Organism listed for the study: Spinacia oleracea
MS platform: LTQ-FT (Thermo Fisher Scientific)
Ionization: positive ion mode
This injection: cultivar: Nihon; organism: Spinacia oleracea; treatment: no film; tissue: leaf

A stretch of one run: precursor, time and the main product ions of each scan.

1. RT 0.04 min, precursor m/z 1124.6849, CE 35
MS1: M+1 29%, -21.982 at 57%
1107.4821 2
1106.4934 27
1105.4749 10
1096.5640 3
1067.6394 7
1066.5526 100
1065.6323 55
1062.6744 2
1038.5814 7
1037.6268 3
995.5906 9
994.4597 5
949.6078 2
899.4586 1
882.5226 1
864.4584 4
863.4315 2
768.5359 1

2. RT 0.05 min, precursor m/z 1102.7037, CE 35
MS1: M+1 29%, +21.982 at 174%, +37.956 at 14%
1084.6438 30
1084.0425 7
1044.4464 21
1043.7632 7
893.2343 4
892.2288 6
835.3590 4
746.2968 4
666.2719 100
665.1870 64
648.2918 23
647.2598 23
608.2822 8
607.1432 13
504.3286 5
486.2395 20
485.1317 17
339.2279 5

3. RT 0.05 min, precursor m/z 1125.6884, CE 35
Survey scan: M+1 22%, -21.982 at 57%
1108.7456 3
1107.5547 37
1097.5460 4
1068.5383 9
1067.6528 100
1067.0361 41
1065.9275 4
1063.6095 2
1039.5612 7
996.5319 11
995.5159 2
968.6143 2
950.6029 2
913.6155 2
900.4922 2
883.4381 2
865.6515 3
864.8624 4

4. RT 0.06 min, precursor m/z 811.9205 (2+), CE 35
1223.4197 8
1222.4871 15
1166.4486 12
1165.4492 25
1164.4807 13
1066.4086 12
1065.4016 7
793.4941 11
788.5261 23
737.4410 63
736.7328 100
728.2784 10
722.9721 29
680.9689 37
680.1825 74
666.9829 14
666.2853 24
308.1292 6

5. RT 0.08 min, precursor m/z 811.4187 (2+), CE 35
1222.4576 13
1221.3929 7
1166.4773 7
1165.4578 20
1164.4307 12
1066.4231 8
1065.4066 9
793.3768 8
788.3185 20
737.3430 23
736.6145 100
727.9641 8
723.4270 4
722.6965 18
680.8645 21
680.1343 66
666.9027 6
666.1829 25

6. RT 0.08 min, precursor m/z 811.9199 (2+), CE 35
1223.4421 5
1222.4290 9
1166.4431 10
1165.4572 17
1164.5510 9
1066.3662 7
1065.3821 4
995.3448 3
793.8948 5
788.5591 18
737.9120 7
736.9329 100
728.1025 8
722.9946 21
680.9733 29
680.2072 45
666.5353 19
665.7238 5

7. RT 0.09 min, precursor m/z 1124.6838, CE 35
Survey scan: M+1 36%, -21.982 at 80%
1107.5803 4
1106.5360 38
1096.4761 5
1078.5388 2
1067.5376 14
1066.6396 100
1066.0206 48
1062.7319 2
1038.5465 7
1037.7637 2
995.5787 9
994.8555 3
967.5614 2
949.5817 2
899.4711 2
882.4038 1
864.4589 4
863.5802 2

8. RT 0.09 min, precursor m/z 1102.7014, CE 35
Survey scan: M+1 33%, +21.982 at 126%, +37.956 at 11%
1084.5581 34
1083.9321 10
1044.2919 50
989.3108 7
893.0673 12
892.1783 7
666.2581 100
665.1701 89
648.2983 24
647.2507 23
608.3857 16
607.3221 9
536.2864 7
504.3037 7
487.2499 10
486.2946 28
485.3495 15
339.1172 14

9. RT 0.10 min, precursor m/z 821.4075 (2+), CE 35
1247.5304 29
1246.3190 54
1227.3925 50
1226.3259 100
1169.3268 87
1133.3843 50
1070.2377 29
804.3864 34
798.9875 42
738.8563 33
682.8941 32
682.2437 52
677.0930 57
673.6597 38
668.9855 50
668.2723 52
648.2991 31
583.4198 28

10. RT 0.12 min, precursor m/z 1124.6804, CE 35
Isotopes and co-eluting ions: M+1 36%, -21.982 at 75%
1107.6752 2
1106.5811 28
1105.7106 10
1096.5966 5
1078.6389 1
1067.6162 8
1066.6040 100
1065.7832 47
1062.5996 2
1038.6045 6
1037.6643 2
995.5625 8
994.4703 3
949.4949 3
899.5514 2
864.4496 4
863.4081 2
768.5037 1

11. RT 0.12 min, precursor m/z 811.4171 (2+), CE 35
1222.4358 8
1221.4028 9
1165.4408 15
1164.4395 16
1066.3778 6
1065.3997 7
994.2519 5
793.6751 7
788.1133 14
737.4637 19
736.5896 100
727.6279 6
723.6268 4
722.6158 19
680.9710 9
680.0403 67
666.9622 5
666.1017 25

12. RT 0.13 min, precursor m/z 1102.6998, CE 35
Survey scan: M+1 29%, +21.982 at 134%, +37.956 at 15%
1084.6241 35
1044.2606 33
989.4647 9
893.1476 10
891.8932 9
666.2628 100
665.1992 61
648.3727 28
647.1490 17
632.2064 6
608.2809 12
607.3317 10
504.0316 6
487.3560 6
486.2042 19
485.2735 12
391.1030 7
339.0736 7

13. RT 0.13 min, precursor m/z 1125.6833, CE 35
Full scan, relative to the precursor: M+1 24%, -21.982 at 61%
1108.5662 2
1107.5151 32
1097.6599 4
1068.5452 8
1067.5270 100
1066.7021 19
1065.7567 3
1063.5858 2
1039.5262 7
1023.6061 1
996.6046 8
995.7018 4
968.3802 1
950.6562 2
900.1755 2
883.4390 1
865.5894 3
864.7582 1

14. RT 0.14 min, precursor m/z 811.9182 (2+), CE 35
1223.5117 10
1222.5292 10
1166.4882 20
1165.4373 22
1164.3962 10
1067.3961 7
1066.4028 8
794.1362 9
788.9306 17
788.2901 10
737.4299 100
736.6711 69
723.4789 15
722.7911 11
680.9216 63
680.1584 50
666.9958 18
666.1922 19

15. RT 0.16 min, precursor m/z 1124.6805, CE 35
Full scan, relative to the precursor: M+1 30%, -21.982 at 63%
1107.6519 2
1106.5472 26
1105.5325 16
1096.4851 3
1095.4628 2
1067.5527 8
1066.5449 100
1065.5630 63
1038.5425 6
1037.5621 4
995.5419 9
994.4852 6
949.5233 2
948.5300 2
899.5629 2
898.4501 2
864.5074 3
863.4353 3

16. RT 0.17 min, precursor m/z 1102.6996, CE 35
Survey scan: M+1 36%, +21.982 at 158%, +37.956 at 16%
1084.6469 37
1044.4323 28
989.4824 5
971.3871 6
893.3590 11
892.4060 9
746.1483 6
666.3143 100
665.2133 85
648.3392 28
647.2328 29
608.3340 12
607.3459 12
504.2413 5
487.3173 6
486.2621 23
485.3260 18
339.3973 12

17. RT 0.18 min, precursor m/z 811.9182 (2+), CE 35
1223.4554 6
1222.4761 9
1166.4403 10
1165.4343 15
1164.4175 7
1066.4324 6
793.6734 8
788.9926 13
788.1987 7
737.9495 11
737.0024 100
727.9888 5
723.4689 9
722.7224 10
681.3730 9
680.4222 68
666.9866 11
666.1850 12

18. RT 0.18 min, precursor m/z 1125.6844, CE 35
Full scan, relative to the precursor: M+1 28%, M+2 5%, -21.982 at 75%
1108.6274 3
1107.5543 28
1097.7391 3
1097.1147 1
1079.4910 2
1068.5939 6
1067.5476 100
1066.4702 16
1063.7200 3
1039.4996 6
1038.3236 1
1023.6449 1
996.5049 8
995.7072 3
950.6005 2
900.6351 1
865.5149 3
864.3319 2

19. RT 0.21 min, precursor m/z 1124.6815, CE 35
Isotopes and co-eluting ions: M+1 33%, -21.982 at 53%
1107.7025 2
1106.5906 27
1105.6628 4
1096.6351 3
1067.6145 9
1066.5457 100
1065.7559 28
1062.6283 2
1038.5439 6
1037.5280 1
995.5024 8
994.6241 3
967.6228 1
949.6428 3
912.4569 1
899.4419 2
864.5289 4
863.3844 2

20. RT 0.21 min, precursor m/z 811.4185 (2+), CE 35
1222.4684 7
1221.4963 8
1165.4561 17
1164.4310 15
1066.3328 7
1065.3657 7
994.3145 5
793.9617 5
793.2053 7
788.1290 16
737.4355 16
736.5685 100
727.5639 5
723.1229 14
722.3118 9
680.8801 14
680.0015 66
666.0756 22

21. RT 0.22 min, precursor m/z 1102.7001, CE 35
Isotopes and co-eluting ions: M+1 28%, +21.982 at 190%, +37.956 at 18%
1084.4240 41
1083.7222 7
1044.3108 40
989.4602 11
874.9806 6
746.1428 6
666.3048 100
665.2592 84
648.2333 34
647.1765 27
633.2180 7
632.1470 7
608.2526 9
607.3241 9
504.1289 6
486.3736 20
485.2645 18
339.1379 10

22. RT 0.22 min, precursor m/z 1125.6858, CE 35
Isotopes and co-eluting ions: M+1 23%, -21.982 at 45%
1108.6978 3
1107.5532 33
1097.5962 5
1079.5392 1
1068.5963 10
1067.5686 100
1066.7524 21
1065.4919 1
1063.4934 2
1039.6072 7
1038.6375 1
996.5540 7
995.7351 3
950.6267 3
900.5198 1
865.3726 3
864.3901 3

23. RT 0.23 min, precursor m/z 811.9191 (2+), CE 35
1223.5227 6
1222.5498 8
1166.4453 9
1165.5038 14
1164.5499 9
1066.4778 7
1065.3917 4
793.5079 5
788.9413 7
788.2746 8
737.9063 10
736.9390 100
728.0255 5
722.9594 15
680.9628 26
680.2250 44
667.0101 8
666.1910 18

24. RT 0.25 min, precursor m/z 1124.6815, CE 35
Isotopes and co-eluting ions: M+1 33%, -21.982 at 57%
1107.6226 2
1106.5870 25
1105.5726 6
1096.6572 3
1067.6204 8
1066.5730 100
1065.6628 36
1062.6718 2
1038.5464 6
1037.4823 2
995.5188 8
994.4308 4
949.6536 2
948.6493 1
899.4614 2
898.4921 1
864.4336 4
863.3005 2

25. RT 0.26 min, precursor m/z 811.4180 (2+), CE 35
1222.4749 9
1221.5159 9
1166.4669 5
1165.4915 15
1164.4545 19
1066.3770 7
1065.3584 8
994.3941 5
793.5126 7
788.1612 16
737.4267 17
736.5998 100
727.6663 6
722.6319 19
680.4578 47
679.7448 29
666.4926 17
665.7700 11

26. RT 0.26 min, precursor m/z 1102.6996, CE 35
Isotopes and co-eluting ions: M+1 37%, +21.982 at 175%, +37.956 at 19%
1084.4406 31
1044.2251 28
989.1196 8
893.4062 7
892.4762 9
835.3845 7
666.2927 100
665.2324 75
648.2487 29
647.1805 17
608.1935 10
607.2867 10
505.2743 5
504.3188 6
487.2413 8
486.1429 21
485.1519 20
339.0915 8

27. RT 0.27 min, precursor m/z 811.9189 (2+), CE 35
1223.4304 7
1222.4197 8
1166.4490 11
1165.4791 21
1164.4702 8
1066.4077 8
793.5849 11
788.5994 22
737.9241 14
736.9651 100
728.0729 7
723.3589 8
722.7505 13
681.4615 8
680.8301 28
680.2092 53
666.8976 10
666.2632 18

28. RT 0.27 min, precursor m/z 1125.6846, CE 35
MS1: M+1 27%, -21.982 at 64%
1108.6084 2
1107.6128 28
1106.8828 4
1097.6924 3
1068.5664 8
1067.5752 100
1066.7804 21
1065.6290 2
1063.6501 2
1039.5452 5
1038.7020 1
996.5005 9
995.4807 1
950.3712 1
900.5803 1
883.4025 1
865.5072 3
864.3127 2

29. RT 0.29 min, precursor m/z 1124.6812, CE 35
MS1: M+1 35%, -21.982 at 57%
1107.6462 1
1106.5664 26
1105.5321 12
1096.6116 3
1095.5759 1
1067.4843 8
1066.5050 100
1065.5494 52
1062.6079 2
1038.5645 5
1037.6212 4
995.5035 8
994.5846 4
949.6107 2
948.5917 2
899.4766 1
864.3987 4
863.3220 3

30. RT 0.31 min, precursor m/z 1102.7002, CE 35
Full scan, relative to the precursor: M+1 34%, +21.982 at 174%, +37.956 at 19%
1084.5356 37
1044.4609 28
1043.7166 6
971.2026 4
893.4382 6
892.4788 14
666.2414 100
665.2332 66
648.2626 22
647.2431 14
633.2378 6
608.3339 14
607.2215 10
599.2527 5
486.2001 21
485.2653 12
391.1335 5
339.1457 5

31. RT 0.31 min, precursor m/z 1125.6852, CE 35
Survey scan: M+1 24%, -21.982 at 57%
1108.6699 3
1107.5416 26
1106.8511 3
1097.5769 4
1068.5850 6
1067.5182 100
1066.6744 21
1065.5544 2
1063.4701 1
1039.6108 7
1038.3638 2
996.5869 9
995.7007 3
950.6830 3
900.4357 2
899.5736 1
865.4148 4
864.5189 2

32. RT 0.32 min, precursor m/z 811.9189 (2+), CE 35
1223.5638 12
1222.5120 15
1166.4133 23
1165.4590 27
1164.4172 13
1067.4434 9
1066.4084 12
794.3203 14
788.6189 28
737.4052 100
736.6789 78
728.5061 11
723.4738 18
722.7049 17
680.9367 70
680.1405 60
666.9312 21
666.2040 26

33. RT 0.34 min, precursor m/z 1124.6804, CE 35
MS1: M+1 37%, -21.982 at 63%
1107.6582 2
1106.5734 25
1105.6898 9
1096.5902 4
1067.6149 8
1066.5112 100
1065.5029 30
1062.6558 2
1038.5583 6
1037.5164 2
995.5320 9
994.4474 3
949.5718 2
899.6696 2
898.6154 1
882.4922 1
864.3218 3
863.3799 2

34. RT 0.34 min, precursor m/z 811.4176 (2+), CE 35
1222.4574 8
1221.4265 10
1166.4459 5
1165.4414 13
1164.4609 22
1066.4369 6
1065.3678 9
994.4279 4
793.4011 9
788.9096 4
788.0223 15
737.4042 14
736.5684 100
727.6712 6
722.5995 19
680.9531 9
680.0320 69
666.0532 22

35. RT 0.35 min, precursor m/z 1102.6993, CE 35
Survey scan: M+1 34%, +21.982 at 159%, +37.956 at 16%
1084.4148 40
1074.5095 6
1044.2126 45
971.5952 5
892.4243 8
835.3206 7
666.2289 100
665.1954 73
648.2607 27
647.1964 23
608.1837 11
607.1656 10
537.2223 5
487.2820 8
486.2885 23
485.2065 12
391.2365 5
339.3423 8

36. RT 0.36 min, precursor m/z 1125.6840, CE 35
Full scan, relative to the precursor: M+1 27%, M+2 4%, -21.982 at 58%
1107.5554 24
1106.6450 3
1097.5674 3
1068.7278 6
1067.5676 100
1066.5757 26
1063.6304 2
1039.5497 6
996.5928 7
995.5530 3
978.2284 1
968.5837 1
950.6603 3
949.5077 1
900.4025 2
882.6396 1
865.3805 3
864.4487 2

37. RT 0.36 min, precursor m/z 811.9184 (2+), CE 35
1223.5352 7
1222.4775 17
1221.4998 6
1166.4408 13
1165.4576 26
1164.4856 14
1066.4120 10
995.3836 7
793.6525 10
788.5625 24
737.4077 62
736.7101 100
723.0239 25
680.9522 35
680.2240 67
671.6988 6
666.9092 13
666.1788 20

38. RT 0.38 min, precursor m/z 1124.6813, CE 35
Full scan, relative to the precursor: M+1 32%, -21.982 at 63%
1107.6698 2
1106.5444 26
1105.5349 16
1096.5372 3
1095.5336 3
1067.5303 7
1066.5455 100
1065.5114 75
1062.6680 2
1061.6375 2
1038.6045 7
1037.5778 4
995.5468 8
994.5288 7
949.4355 2
899.5142 2
864.5625 3
863.4164 4

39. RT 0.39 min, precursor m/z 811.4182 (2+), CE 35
1222.4834 9
1221.4163 10
1165.4854 14
1164.4600 21
1066.3923 7
1065.3933 8
994.3788 5
793.1810 6
788.5524 13
787.7877 10
737.4002 21
736.5610 100
727.6015 8
723.0023 16
722.3022 7
680.4286 41
679.7671 34
666.0244 24

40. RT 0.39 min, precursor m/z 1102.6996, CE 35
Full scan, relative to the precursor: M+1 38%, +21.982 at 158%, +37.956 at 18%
1084.4839 46
1074.4932 6
1044.3335 35
971.4718 9
893.3304 13
892.3394 11
835.3569 6
666.3465 100
665.2103 71
648.3021 20
647.1693 15
608.2848 13
607.2223 8
487.2374 7
486.2556 15
485.3449 19
391.2438 6
339.1166 11

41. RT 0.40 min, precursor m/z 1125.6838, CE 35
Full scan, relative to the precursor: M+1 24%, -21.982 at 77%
1108.4447 2
1107.5453 27
1106.5154 2
1097.5386 4
1068.5585 7
1067.5396 100
1066.6821 15
1065.6832 1
1063.6272 3
1039.5989 6
1038.8882 2
1023.3982 1
996.5048 9
995.5254 2
950.5233 1
899.6195 2
865.6105 2
864.7361 3

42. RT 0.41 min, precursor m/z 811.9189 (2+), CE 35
1223.5109 14
1222.5404 12
1166.4456 21
1165.4700 23
1164.4652 11
1067.4221 9
1066.3967 11
794.3607 7
793.6567 10
788.6599 27
737.4107 100
736.7093 67
723.3171 14
722.6371 11
680.9031 64
680.1614 48
666.7778 15
666.1470 18

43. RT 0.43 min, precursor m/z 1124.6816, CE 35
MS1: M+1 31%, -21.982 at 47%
1107.5735 2
1106.6289 25
1105.7844 10
1096.6832 3
1067.6108 7
1066.5558 100
1065.5898 33
1062.6929 2
1038.5583 6
1037.6823 2
1022.5305 1
995.5579 9
994.5867 4
967.5342 2
949.5341 2
899.6066 2
864.4594 3
863.3444 2

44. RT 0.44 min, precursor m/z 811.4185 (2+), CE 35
1222.4303 11
1221.3972 8
1166.4688 6
1165.5088 17
1164.4222 13
1066.3636 10
1065.3147 7
793.4771 10
788.3856 15
737.4360 19
736.6309 100
727.6475 6
722.9599 11
722.3065 7
680.4207 47
679.7386 26
666.8707 6
666.0840 21

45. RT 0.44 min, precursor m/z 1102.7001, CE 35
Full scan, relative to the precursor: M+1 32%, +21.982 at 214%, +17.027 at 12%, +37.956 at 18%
1084.5077 38
1044.3785 30
989.4026 7
893.2307 9
835.4989 5
746.1838 5
666.2997 100
665.1966 67
648.2931 29
647.2123 20
608.2955 10
607.2740 14
505.1104 5
504.2059 5
487.2134 7
486.2709 22
485.2112 10
391.2065 7

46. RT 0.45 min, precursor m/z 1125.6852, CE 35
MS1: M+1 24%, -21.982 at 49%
1108.7218 2
1107.5203 26
1097.4532 2
1079.6512 1
1068.5144 8
1067.5170 100
1066.6719 15
1065.5168 2
1063.6786 2
1039.6213 5
1038.9579 1
996.4775 7
995.6079 3
950.4385 2
900.5210 1
899.7899 1
865.4738 3
864.5386 2

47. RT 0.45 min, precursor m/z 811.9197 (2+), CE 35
1223.5244 11
1222.5447 15
1166.5339 20
1165.5054 28
1164.4805 11
1066.3883 12
793.8297 10
788.6097 25
737.4117 100
736.6935 80
728.4366 11
723.4622 22
722.6540 14
681.4311 14
680.7667 44
680.1527 65
666.9410 17
666.1613 23

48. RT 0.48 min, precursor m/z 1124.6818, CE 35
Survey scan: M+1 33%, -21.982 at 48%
1107.6451 2
1106.5991 27
1105.5825 6
1096.5800 3
1067.4802 7
1066.5183 100
1065.5056 29
1062.6685 2
1038.6019 5
1037.6421 3
995.4343 8
994.4192 3
949.5582 2
899.5359 2
882.3738 1
864.4589 4
863.4351 2

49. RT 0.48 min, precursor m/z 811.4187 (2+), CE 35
1223.3962 6
1222.4846 10
1221.3335 6
1166.5337 8
1165.4563 25
1164.4127 13
1066.4084 9
1065.3733 5
793.8603 6
788.3261 15
737.5770 29
736.7081 100
727.9817 11
722.8426 20
680.8888 23
680.1265 85
666.9997 8
666.1525 24

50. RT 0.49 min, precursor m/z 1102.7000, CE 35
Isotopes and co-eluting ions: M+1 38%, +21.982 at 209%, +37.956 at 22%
1084.5179 37
1044.3914 33
893.3506 7
892.2428 9
834.5138 4
666.2029 100
665.2396 72
648.2629 29
647.2274 28
608.2363 10
607.1063 10
599.3362 7
505.2313 4
487.2360 6
486.3011 17
485.2266 16
340.3204 6
339.2788 6

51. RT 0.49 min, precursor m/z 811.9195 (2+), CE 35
1223.4561 6
1222.5049 10
1221.5630 4
1166.4792 11
1165.4161 17
1164.4834 9
1066.4807 7
1065.4095 4
793.6371 6
788.5090 13
737.8972 15
736.9390 100
727.9265 4
723.3636 10
722.6617 8
680.9346 31
680.1760 54
666.4438 22

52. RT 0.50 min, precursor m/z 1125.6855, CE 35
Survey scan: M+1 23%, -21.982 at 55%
1108.6348 3
1107.5529 31
1106.6713 4
1097.7760 2
1097.1367 2
1068.6138 8
1067.5652 100
1066.7615 27
1065.7244 3
1063.6821 3
1039.5120 7
1038.5645 2
996.5991 7
995.8010 2
950.5082 1
900.5150 2
865.5303 2
864.4371 2

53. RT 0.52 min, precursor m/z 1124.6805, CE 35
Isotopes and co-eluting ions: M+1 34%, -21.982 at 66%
1107.6377 2
1106.5378 27
1105.5532 14
1096.5059 4
1095.4302 2
1067.5581 6
1066.5256 100
1065.5645 63
1062.5902 2
1038.5615 6
1037.6039 3
995.5177 9
994.5177 6
949.5730 2
899.5765 2
898.5236 2
864.4558 4
863.4985 3

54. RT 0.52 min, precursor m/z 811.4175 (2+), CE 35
1222.4896 14
1221.5286 12
1166.4211 9
1165.4840 22
1164.5231 21
1066.4617 10
1065.4443 8
793.1651 7
788.1780 22
737.0700 100
736.3676 62
728.5200 7
727.7453 9
722.6506 23
680.9553 18
680.1269 100
666.9201 11
666.0517 32

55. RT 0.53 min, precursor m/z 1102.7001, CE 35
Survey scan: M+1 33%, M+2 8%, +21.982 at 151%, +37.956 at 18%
1084.5769 33
1044.3992 23
989.3519 5
893.2251 6
892.2799 7
746.4213 6
745.5948 5
666.3245 100
665.2153 71
648.2847 25
647.2493 21
608.1610 13
607.1992 9
504.1636 5
487.3556 11
486.2671 18
485.2660 24
339.1749 6

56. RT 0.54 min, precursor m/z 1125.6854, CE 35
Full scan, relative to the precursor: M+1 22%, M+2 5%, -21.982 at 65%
1108.6697 3
1107.5188 33
1097.6060 5
1079.4685 2
1068.5433 8
1067.5609 100
1066.7280 29
1065.6831 3
1063.6758 2
1039.5859 8
1023.6233 1
996.4896 7
995.5244 2
950.6157 1
949.5858 1
900.3915 2
865.4177 3
864.4501 2

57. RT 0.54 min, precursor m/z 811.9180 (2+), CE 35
1223.4908 10
1222.4966 14
1221.5627 7
1166.4680 17
1165.4749 27
1164.4583 13
1066.3793 14
995.4121 7
793.5856 14
788.5544 27
737.4473 85
736.7418 100
727.9869 9
723.0054 31
680.9440 51
680.2153 76
666.9928 20
666.2176 26

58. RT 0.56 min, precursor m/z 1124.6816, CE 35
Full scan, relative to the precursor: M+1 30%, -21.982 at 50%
1107.6466 2
1106.5918 27
1105.5447 14
1096.5823 3
1095.5176 2
1067.6281 6
1066.5648 100
1065.5673 56
1062.5867 2
1038.5408 7
1037.6693 4
995.5360 8
994.5662 5
949.6023 2
899.6541 2
898.5374 2
864.4481 4
863.4784 3

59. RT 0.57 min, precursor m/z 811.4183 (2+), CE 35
1222.4746 8
1221.5107 7
1166.4601 5
1165.4689 18
1164.4550 12
1066.4192 6
1065.3601 7
793.1241 8
788.9706 6
788.1606 20
737.4353 20
736.6581 100
728.0893 6
722.6640 15
680.9260 12
680.0403 55
666.8303 7
666.0547 14

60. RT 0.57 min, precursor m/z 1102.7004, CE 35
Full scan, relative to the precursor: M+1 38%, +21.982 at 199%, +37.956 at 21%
1084.4312 36
1044.5251 26
1043.8683 10
989.3821 10
971.4355 7
893.4237 9
892.2885 10
666.2429 100
665.2914 77
648.3173 32
647.2562 26
608.3358 9
607.3728 11
504.0164 6
487.3619 8
486.2544 27
485.2332 13
339.1911 8

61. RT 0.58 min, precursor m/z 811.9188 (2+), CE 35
1223.4719 8
1222.5034 14
1221.4329 6
1166.5240 15
1165.4526 26
1164.4941 12
1066.4021 10
793.9493 12
788.5524 25
737.4536 69
736.7082 100
727.9099 9
723.5221 9
722.7678 18
680.8659 46
680.1820 66
666.9073 13
666.1751 20

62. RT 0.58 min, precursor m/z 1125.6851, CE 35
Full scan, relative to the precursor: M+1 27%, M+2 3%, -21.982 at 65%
1108.6593 2
1107.6046 26
1106.6704 11
1097.6936 3
1068.5907 7
1067.5017 100
1066.4531 40
1063.6304 2
1039.5850 5
1038.6050 3
996.5920 6
995.5927 3
968.6160 1
950.6012 2
900.6578 1
882.4949 1
865.4521 2
864.5189 2

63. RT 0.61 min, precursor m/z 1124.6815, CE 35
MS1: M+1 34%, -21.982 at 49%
1107.6465 2
1106.5854 26
1105.7234 6
1096.5588 3
1067.6158 8
1066.5422 100
1065.5836 24
1062.6074 2
1038.5691 6
1037.5620 2
995.5460 8
994.6685 3
977.3712 1
949.6232 2
899.5936 1
898.7743 1
864.4492 3
863.5043 2

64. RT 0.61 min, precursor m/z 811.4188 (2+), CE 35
1222.4668 12
1221.5123 5
1165.4473 18
1164.4066 15
1066.2875 9
1065.3302 4
995.4287 4
794.0547 6
793.2075 5
788.3383 19
737.4953 24
736.7081 100
728.2079 6
723.5306 4
722.7840 12
681.0632 16
680.1925 69
666.3254 27

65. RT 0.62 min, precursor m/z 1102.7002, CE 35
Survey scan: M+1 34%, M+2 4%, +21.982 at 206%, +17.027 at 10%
1084.4429 46
1044.3291 20
893.4469 7
892.4561 11
875.5192 5
859.5631 5
746.4825 5
666.2334 100
665.2400 68
648.1813 22
647.2178 21
633.3687 6
608.2424 10
607.1323 6
504.2590 5
486.2983 19
485.2093 8
372.3177 5

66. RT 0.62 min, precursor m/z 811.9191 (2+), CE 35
1223.5000 11
1222.4351 13
1166.4819 21
1165.4602 32
1164.4417 13
1067.4175 8
1066.4146 16
794.0633 14
788.6203 29
737.4672 100
736.7048 98
728.0412 11
723.4925 19
722.7712 19
680.9619 61
680.2229 73
666.9285 21
666.2340 25

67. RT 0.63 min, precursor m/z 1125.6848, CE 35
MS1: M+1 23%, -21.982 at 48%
1108.6888 2
1107.5411 31
1097.5392 5
1079.6902 1
1068.6213 7
1067.5587 100
1066.6267 17
1063.6763 2
1039.6891 5
996.5723 8
995.5242 2
950.6732 2
900.5652 2
865.5078 3
864.4480 1

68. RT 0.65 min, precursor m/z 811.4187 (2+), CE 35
1222.4692 8
1221.4772 11
1166.4884 4
1165.4866 14
1164.4332 22
1066.3589 6
1065.3550 9
994.3484 5
793.1356 7
788.0809 18
737.3799 16
736.5325 100
727.6562 5
722.5836 17
680.5002 39
679.8101 39
666.9352 4
666.0955 24

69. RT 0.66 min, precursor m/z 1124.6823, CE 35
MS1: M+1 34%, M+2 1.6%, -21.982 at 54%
1107.6007 3
1106.6200 24
1105.7932 7
1096.6135 3
1067.6188 12
1066.5731 100
1065.6802 32
1062.4613 2
1038.5979 5
1037.7045 2
995.4774 9
994.4390 3
967.5723 1
949.5688 3
948.5291 1
899.5979 2
864.4364 3
863.5127 3

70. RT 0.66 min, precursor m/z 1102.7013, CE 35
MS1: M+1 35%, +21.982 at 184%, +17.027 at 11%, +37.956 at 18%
1084.4998 31
1044.3949 36
893.3199 9
892.3174 9
745.2825 5
666.2537 100
665.2574 57
648.2832 21
647.2554 22
633.3483 5
608.3773 11
607.2115 11
504.4934 5
487.2071 7
486.3497 13
485.3967 10
391.3235 7
339.2191 10

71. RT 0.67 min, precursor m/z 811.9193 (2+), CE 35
1223.4097 11
1222.4264 12
1166.4739 21
1165.4812 27
1164.3955 13
1066.4109 13
1065.3123 7
793.6517 13
788.6103 26
737.3979 100
736.6779 78
728.0726 7
723.3748 18
722.7013 17
680.9210 56
680.1396 63
666.9203 18
666.1516 23

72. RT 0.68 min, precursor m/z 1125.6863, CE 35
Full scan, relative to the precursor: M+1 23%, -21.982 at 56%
1108.6967 3
1107.4994 32
1097.5632 4
1068.6697 8
1067.5559 100
1066.7952 21
1065.6534 2
1063.6283 2
1039.5505 7
1038.6628 1
996.5103 9
995.7253 2
968.5701 1
950.4166 3
900.5612 2
865.3767 4
864.1445 2
820.3564 1

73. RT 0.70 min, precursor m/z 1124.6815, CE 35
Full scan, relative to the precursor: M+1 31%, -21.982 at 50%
1107.6263 2
1106.5692 27
1105.5820 13
1096.5250 3
1095.5583 2
1067.6699 7
1066.5344 100
1065.4985 57
1062.6384 2
1038.5887 5
1037.5830 4
995.5256 9
994.5588 6
949.5809 2
899.5825 2
898.3578 1
864.4379 4
863.4589 3

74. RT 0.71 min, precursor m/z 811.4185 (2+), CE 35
1223.5175 6
1222.5122 11
1221.4526 5
1166.3887 7
1165.4958 25
1164.4985 14
1066.2542 9
793.9597 7
788.4026 14
737.4343 35
736.6536 100
727.8102 9
723.5776 6
722.7620 20
681.0233 23
680.1006 71
666.4167 22
665.6378 9
